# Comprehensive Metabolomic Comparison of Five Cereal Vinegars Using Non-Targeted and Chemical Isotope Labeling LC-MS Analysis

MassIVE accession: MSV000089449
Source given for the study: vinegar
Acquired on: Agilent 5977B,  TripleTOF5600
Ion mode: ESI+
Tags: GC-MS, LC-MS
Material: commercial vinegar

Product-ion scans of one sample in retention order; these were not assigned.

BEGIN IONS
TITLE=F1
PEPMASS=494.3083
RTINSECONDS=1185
182.0783 99
216.1172 27
245.1552 57
277.0533 31
330.2099 100
476.2064 40
END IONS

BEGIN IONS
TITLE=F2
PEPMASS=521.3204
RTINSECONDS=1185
93.0711 3
150.0936 12
151.0723 4
216.1276 5
271.1631 12
281.0535 3
283.0464 13
340.2210 13
340.2363 3
344.1954 7
431.1437 2
437.2609 44
437.2887 38
467.2855 38
485.2694 3
485.3234 34
503.2983 36
503.3211 11
521.3199 100
END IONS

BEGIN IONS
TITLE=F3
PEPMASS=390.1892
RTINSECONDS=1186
73.0480 5
91.0504 4
109.1007 30
123.1124 27
137.0901 19
140.9889 10
214.0898 12
266.9956 53
268.9943 100
283.0413 27
288.1174 41
289.1196 21
344.1561 45
357.0531 27
357.0710 50
386.1556 32
388.1591 24
388.1841 8
END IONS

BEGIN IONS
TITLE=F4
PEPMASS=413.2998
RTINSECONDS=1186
70.0672 10
161.0657 8
163.1094 5
221.0778 6
229.1010 3
245.1773 7
245.1961 10
301.1435 15
366.2696 4
367.1506 4
367.1777 36
377.1322 16
377.2123 27
377.2871 4
395.2240 21
395.2701 73
395.2911 100
413.2988 89
END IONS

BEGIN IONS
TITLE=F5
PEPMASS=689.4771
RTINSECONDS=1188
204.1337 4
207.0496 8
223.0763 6
303.1963 5
320.1566 5
321.2003 33
330.1214 10
339.2061 100
339.2249 17
355.2364 32
355.2506 19
356.2354 28
356.2476 12
356.2649 16
357.1188 11
357.2185 47
357.2352 38
357.2675 22
371.2302 6
387.1695 25
411.2459 6
437.1598 9
446.2251 6
643.1853 7
644.2773 7
671.3044 30
671.3858 28
689.4705 58
END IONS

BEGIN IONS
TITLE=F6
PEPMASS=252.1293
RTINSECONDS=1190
55.0613 7
55.9418 11
56.9640 11
57.0402 7
68.9667 16
71.9515 8
79.0560 8
81.0682 4
82.9841 4
98.9764 7
98.9841 9
105.0016 15
108.9980 7
109.0514 15
110.9719 20
128.9856 5
135.0136 6
137.0274 28
159.0945 18
165.0190 24
167.0459 12
168.0936 6
181.0470 51
195.0737 27
211.0639 100
223.1106 7
225.0806 14
237.1151 29
END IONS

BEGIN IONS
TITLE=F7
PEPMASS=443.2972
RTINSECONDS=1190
333.1708 6
353.1987 4
383.2672 2
425.2783 12
443.2934 100
END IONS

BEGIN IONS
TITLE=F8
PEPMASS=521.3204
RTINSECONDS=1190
121.0985 8
281.1155 9
341.2628 30
342.2398 10
354.1422 10
369.1599 10
371.1696 19
389.1956 7
437.2799 100
485.2788 4
485.3022 20
503.3145 8
503.3383 4
521.3267 85
END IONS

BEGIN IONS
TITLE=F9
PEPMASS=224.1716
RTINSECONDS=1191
67.9370 6
77.0357 4
80.0615 4
96.9371 5
118.9218 7
134.0146 12
136.9341 5
146.0490 7
160.9502 15
161.9575 8
162.9689 4
163.9667 8
165.9886 8
176.9805 16
190.0260 17
192.0034 82
208.0310 100
END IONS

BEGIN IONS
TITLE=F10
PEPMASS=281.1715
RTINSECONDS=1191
65.0411 7
72.9385 7
82.9603 10
114.9450 6
121.0302 6
137.0959 10
144.0756 7
149.0194 36
149.1048 10
150.0225 24
151.0293 56
190.9989 20
191.0292 16
193.0837 4
207.0871 20
248.9862 36
265.0222 28
281.1693 100
END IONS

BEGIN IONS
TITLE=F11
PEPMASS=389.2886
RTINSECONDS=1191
73.0459 25
74.0509 5
130.0584 21
207.0237 4
207.0323 13
222.1399 5
251.9627 39
266.0356 5
266.9951 25
268.0017 74
269.9712 10
279.2258 15
301.1345 16
330.1292 22
356.0735 100
372.1109 44
372.1214 18
387.1825 42
END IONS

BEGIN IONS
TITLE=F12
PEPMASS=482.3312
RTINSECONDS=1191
67.0583 6
81.0718 8
95.0931 4
123.1177 12
125.0938 6
135.1157 5
141.1340 8
149.1342 5
151.1458 8
155.1049 3
179.1424 3
185.1091 3
261.2189 15
279.2318 100
297.2386 55
315.2592 4
333.2571 16
333.2763 8
441.3141 9
482.3253 5
END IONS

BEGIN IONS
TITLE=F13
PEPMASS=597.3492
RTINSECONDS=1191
86.0929 4
109.1022 24
239.0422 14
279.2362 72
297.1279 31
297.2398 16
310.1140 24
333.2559 66
439.2117 19
579.2797 33
597.3406 100
END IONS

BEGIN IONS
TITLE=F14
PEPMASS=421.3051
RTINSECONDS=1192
55.0576 11
149.0246 76
241.0657 72
261.0399 100
END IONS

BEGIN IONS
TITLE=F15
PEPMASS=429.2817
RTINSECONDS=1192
301.1747 1
393.3450 3
411.2702 1
429.2811 100
END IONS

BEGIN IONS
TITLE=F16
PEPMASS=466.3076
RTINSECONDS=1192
67.0585 7
72.0822 5
95.0821 11
107.0847 6
173.1331 4
244.2136 4
246.0697 13
279.2233 23
280.2146 14
280.2335 100
297.2344 34
297.2561 14
298.2375 14
298.2586 14
316.2633 5
328.1243 20
466.3010 48
END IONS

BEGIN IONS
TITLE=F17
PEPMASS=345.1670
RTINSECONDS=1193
71.0871 6
77.0407 7
86.1008 7
107.0884 8
142.0727 9
163.0933 6
291.2015 4
328.0875 14
345.1702 100
END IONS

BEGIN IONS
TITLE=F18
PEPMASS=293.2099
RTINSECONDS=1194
65.0400 5
69.0672 16
79.0541 41
81.0300 18
81.0751 12
91.0561 100
95.0787 6
105.0694 40
107.0468 27
107.0840 7
133.1003 64
149.0195 60
219.1004 10
293.2139 45
END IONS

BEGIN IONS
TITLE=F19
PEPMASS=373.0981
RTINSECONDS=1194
73.0488 35
75.0425 13
133.0635 6
135.0783 6
149.0591 7
151.0341 5
186.1136 6
192.9856 6
214.1064 4
224.9366 16
250.9578 9
250.9774 29
252.9628 46
266.9893 7
267.0056 10
267.0168 27
268.0038 9
268.9989 100
283.0498 27
341.1038 13
357.0665 70
END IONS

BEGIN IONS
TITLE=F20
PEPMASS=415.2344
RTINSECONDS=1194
58.0670 10
91.0550 4
132.0845 9
171.1479 7
189.1016 12
209.0880 6
211.0662 6
217.0948 4
221.0813 6
223.0929 3
223.1084 4
237.0765 6
238.1539 7
251.0930 6
256.1759 25
263.0886 8
281.1082 18
299.1180 11
302.1371 3
312.1622 21
330.1700 9
333.1583 6
333.1757 3
358.2077 5
368.0070 13
369.1640 12
369.1957 100
379.3018 5
END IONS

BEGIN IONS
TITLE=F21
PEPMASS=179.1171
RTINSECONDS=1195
65.0407 10
77.0438 25
91.0646 6
105.0623 3
106.0675 16
117.0601 3
161.1110 12
179.1168 100
END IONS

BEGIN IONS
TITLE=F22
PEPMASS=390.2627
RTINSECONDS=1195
73.0488 7
91.0579 10
105.0674 6
130.0626 7
131.0704 4
132.0903 7
139.0735 7
146.0669 6
146.0984 4
172.0799 12
213.1421 7
215.1225 7
252.9590 17
252.9713 12
267.0003 8
267.0080 5
268.9985 18
283.0448 3
301.2152 3
319.2268 22
336.3390 3
344.2700 12
357.0670 50
357.0855 9
372.2486 11
372.2632 12
372.2805 6
390.2610 100
END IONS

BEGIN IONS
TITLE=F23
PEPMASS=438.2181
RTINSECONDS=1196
198.0808 3
240.0819 5
267.1588 2
378.2457 3
378.2690 1
392.1830 10
394.2258 5
402.1952 7
438.2163 100
END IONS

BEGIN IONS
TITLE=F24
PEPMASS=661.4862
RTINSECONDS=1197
133.0999 5
135.1160 4
147.1154 10
149.1317 8
159.1142 6
167.1423 6
175.1145 3
179.1462 3
187.1404 5
189.1535 5
193.1175 8
195.1318 9
195.1460 4
207.1297 4
213.1458 8
225.1456 3
241.1972 9
259.2067 11
259.2135 4
277.2159 87
295.2276 100
313.2367 63
331.2463 56
END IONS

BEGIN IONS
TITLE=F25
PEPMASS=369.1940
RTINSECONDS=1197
56.9673 2
119.0154 1
135.0064 2
165.0648 3
167.0392 2
181.0576 6
195.0710 5
207.0691 6
209.0863 13
211.0675 4
221.0867 9
223.0923 5
223.1051 5
225.0679 2
225.0824 3
237.0810 12
238.9868 3
251.0991 3
253.1071 2
263.0946 7
281.1067 40
299.1012 2
299.1206 5
315.1538 4
331.1675 1
333.1779 27
351.1820 9
369.1918 100
END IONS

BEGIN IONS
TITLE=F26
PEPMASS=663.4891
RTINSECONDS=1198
213.1381 25
225.1442 17
277.2144 67
279.2230 87
296.2368 46
313.2421 92
314.2390 31
315.2505 10
331.2456 42
332.2391 11
335.2013 11
353.2264 78
353.2386 22
369.1893 100
385.1540 34
385.1717 34
617.2363 29
617.2696 14
END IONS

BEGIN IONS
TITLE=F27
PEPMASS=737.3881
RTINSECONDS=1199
308.0691 3
347.1802 3
353.2166 18
353.2366 3
369.1933 5
389.1497 2
407.0855 2
407.1457 30
407.1849 4
407.1994 9
411.2290 4
615.2272 7
719.2701 5
719.3174 7
737.3967 100
END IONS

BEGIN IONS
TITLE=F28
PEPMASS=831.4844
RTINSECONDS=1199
335.1910 5
351.1856 20
353.2094 4
369.1871 15
501.2066 29
501.2426 100
831.4778 36
END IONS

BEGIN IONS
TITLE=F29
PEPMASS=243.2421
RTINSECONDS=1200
68.9702 10
83.0471 6
91.0565 12
160.9816 8
226.2230 100
END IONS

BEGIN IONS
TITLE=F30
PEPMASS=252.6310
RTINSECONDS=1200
56.9696 14
66.9864 10
67.0557 15
69.0382 26
71.9486 11
71.9538 32
73.0290 21
81.0685 65
97.9702 12
98.9760 100
110.9755 63
114.9480 13
149.0219 92
151.0403 15
154.0277 16
160.9780 24
163.0428 32
167.0684 12
209.0853 18
211.0571 18
217.0883 19
221.0800 19
221.1115 19
223.1063 28
225.1209 38
235.0909 29
251.0811 30
251.0984 30
END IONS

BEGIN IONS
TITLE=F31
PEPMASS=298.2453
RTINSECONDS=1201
73.0506 8
80.0612 4
179.0026 8
190.9968 13
203.9906 4
206.0263 17
208.0285 7
249.9899 43
266.0136 30
282.0538 100
END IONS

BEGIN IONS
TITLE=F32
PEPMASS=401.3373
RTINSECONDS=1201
67.0563 2
72.0831 15
95.0870 3
109.1021 2
119.0840 2
155.1055 2
226.1821 2
231.2130 2
242.1745 4
249.2187 2
259.2016 2
267.2336 7
271.1976 2
320.2915 2
348.2930 22
365.3201 14
366.3018 56
383.3322 37
384.3151 14
401.3391 100
END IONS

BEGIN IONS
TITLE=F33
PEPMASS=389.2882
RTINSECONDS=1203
67.0596 12
73.0480 31
74.0514 23
109.0683 7
129.0498 21
133.0167 11
151.1130 15
250.9691 15
251.9610 20
267.0029 87
267.9906 13
268.0036 51
268.9783 5
282.0359 16
282.0526 26
356.0559 30
356.0724 100
371.1647 24
372.0990 36
END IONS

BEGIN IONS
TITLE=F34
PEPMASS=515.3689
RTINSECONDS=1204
72.0816 4
330.2759 3
348.2874 43
365.3158 100
443.3282 3
END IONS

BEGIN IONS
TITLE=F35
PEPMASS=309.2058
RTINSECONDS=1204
55.0601 48
57.0380 24
67.0600 26
77.0431 42
79.0564 32
81.0717 33
91.0555 100
93.0718 31
105.0687 74
107.0845 29
109.1032 34
111.0797 8
119.0821 88
123.0820 45
125.0989 36
131.0800 37
135.1144 66
137.0988 38
143.0803 29
147.0863 29
147.1151 39
177.0621 11
203.0352 11
245.1812 50
245.1968 76
273.1711 27
273.1939 80
291.1977 82
END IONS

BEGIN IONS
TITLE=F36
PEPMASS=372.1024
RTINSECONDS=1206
73.0482 49
74.0451 5
74.0549 6
101.0596 9
133.0155 6
147.0628 3
179.9724 6
188.1512 5
206.0140 4
207.0311 7
223.9430 20
248.9823 19
249.9785 11
249.9899 10
250.9633 31
251.9704 67
266.0151 21
266.9982 65
267.9995 100
269.9779 6
281.0492 11
282.0522 19
336.1886 5
356.0556 13
356.0700 15
356.0873 5
END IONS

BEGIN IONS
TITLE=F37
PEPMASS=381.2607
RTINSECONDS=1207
81.0713 2
121.1000 4
122.0274 2
263.1178 1
346.2812 6
363.2024 5
381.2585 100
END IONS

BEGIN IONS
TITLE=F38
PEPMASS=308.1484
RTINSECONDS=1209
79.0599 18
81.0744 12
91.0584 24
109.0574 9
110.9743 9
131.0836 31
159.0813 18
167.0369 7
177.0920 100
308.1461 10
END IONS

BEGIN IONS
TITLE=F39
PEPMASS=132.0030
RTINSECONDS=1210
55.0618 4
56.0540 38
57.0574 47
57.0629 21
62.9308 9
62.9844 100
67.9334 9
69.0694 19
71.9302 10
72.9340 34
86.0925 31
86.0997 16
90.9000 40
90.9763 43
END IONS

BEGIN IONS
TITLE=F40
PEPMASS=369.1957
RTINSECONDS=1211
110.9708 2
140.0020 1
181.0584 4
193.0532 3
195.0661 4
207.0692 8
209.0814 13
211.0639 3
213.0534 1
217.0916 2
221.0863 9
223.0965 13
225.0699 3
225.0870 2
237.0725 4
237.0865 4
245.0855 1
251.0939 11
263.0948 15
280.2181 2
281.1071 38
299.1173 10
315.1637 4
333.1792 28
351.1701 7
351.1971 3
351.2214 2
369.1942 100
END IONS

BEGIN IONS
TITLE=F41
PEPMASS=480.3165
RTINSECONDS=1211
67.0568 5
96.0796 6
109.0996 18
137.0962 15
147.1159 4
155.1066 100
165.1370 4
173.1134 30
173.1293 13
231.1947 15
255.0923 5
277.2222 35
287.1516 60
295.2241 58
295.2396 14
297.0766 11
END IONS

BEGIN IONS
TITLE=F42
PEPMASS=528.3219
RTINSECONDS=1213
190.0980 1
249.0552 1
297.0597 2
297.0802 8
315.0799 1
369.1977 4
384.1517 4
482.2195 2
510.2112 4
510.3021 3
528.3268 100
END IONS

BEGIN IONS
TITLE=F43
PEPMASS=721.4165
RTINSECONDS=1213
291.0786 3
321.1004 1
353.2323 5
353.2490 1
354.2371 2
371.1418 1
373.1537 1
373.1727 1
375.2144 3
391.1664 15
391.1859 16
391.2116 2
391.2401 6
391.2723 2
721.4208 100
END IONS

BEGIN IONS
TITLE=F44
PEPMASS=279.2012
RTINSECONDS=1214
65.0403 5
93.0342 4
121.0286 8
149.0233 100
201.0453 14
END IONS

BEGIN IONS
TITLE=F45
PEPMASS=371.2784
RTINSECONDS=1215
73.0489 31
101.0593 4
111.0437 4
129.0549 5
133.0164 5
147.0639 4
178.9626 7
191.0029 3
192.9897 3
205.0177 5
207.0014 4
207.0347 4
222.9355 11
248.9782 3
248.9935 11
250.9681 44
265.0214 13
266.1570 5
266.9998 100
281.0502 21
285.0113 4
353.2625 3
355.0702 42
END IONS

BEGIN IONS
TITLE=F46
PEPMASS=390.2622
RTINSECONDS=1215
73.0489 7
119.0843 4
122.0626 4
131.0616 11
135.0170 4
143.0653 4
147.0630 4
151.0360 1
172.1172 2
186.0993 8
223.0580 2
250.9907 17
252.9631 19
267.9820 6
268.9944 16
283.0462 4
357.0498 2
357.0797 34
372.2304 7
372.2554 29
390.2615 100
END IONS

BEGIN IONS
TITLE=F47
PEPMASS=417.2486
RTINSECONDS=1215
81.0720 3
115.0856 30
119.0743 15
134.0978 71
143.0808 33
181.0487 5
221.0906 21
223.1044 5
242.1504 100
279.2259 64
295.0845 6
304.1692 18
329.1779 28
335.1884 6
371.1775 54
371.2016 57
399.3043 21
END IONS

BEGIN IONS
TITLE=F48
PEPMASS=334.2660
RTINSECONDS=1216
67.0574 49
79.0572 18
81.0408 18
81.0706 27
262.2279 16
280.2368 100
END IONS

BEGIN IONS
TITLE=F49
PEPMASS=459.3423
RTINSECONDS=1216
175.1471 3
179.0430 5
317.2150 17
349.1485 10
395.3232 15
441.3017 10
441.3225 7
459.3460 100
END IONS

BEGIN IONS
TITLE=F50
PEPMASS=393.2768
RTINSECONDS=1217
70.0674 21
79.0556 10
87.0969 22
91.0518 8
93.0697 36
115.0471 3
119.0849 6
143.0778 14
149.0198 61
150.0294 7
151.0198 11
156.0757 4
163.1013 11
169.1004 8
171.0781 4
253.1566 33
307.1334 21
311.1556 21
328.2331 27
357.2379 31
357.2505 6
358.2361 45
375.2737 100
END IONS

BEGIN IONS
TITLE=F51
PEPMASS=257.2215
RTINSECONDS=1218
55.0618 9
69.0752 3
98.9764 4
107.0439 8
107.0884 4
123.0820 17
131.0833 9
134.0977 23
142.1221 100
165.0537 5
169.0895 10
211.0561 48
END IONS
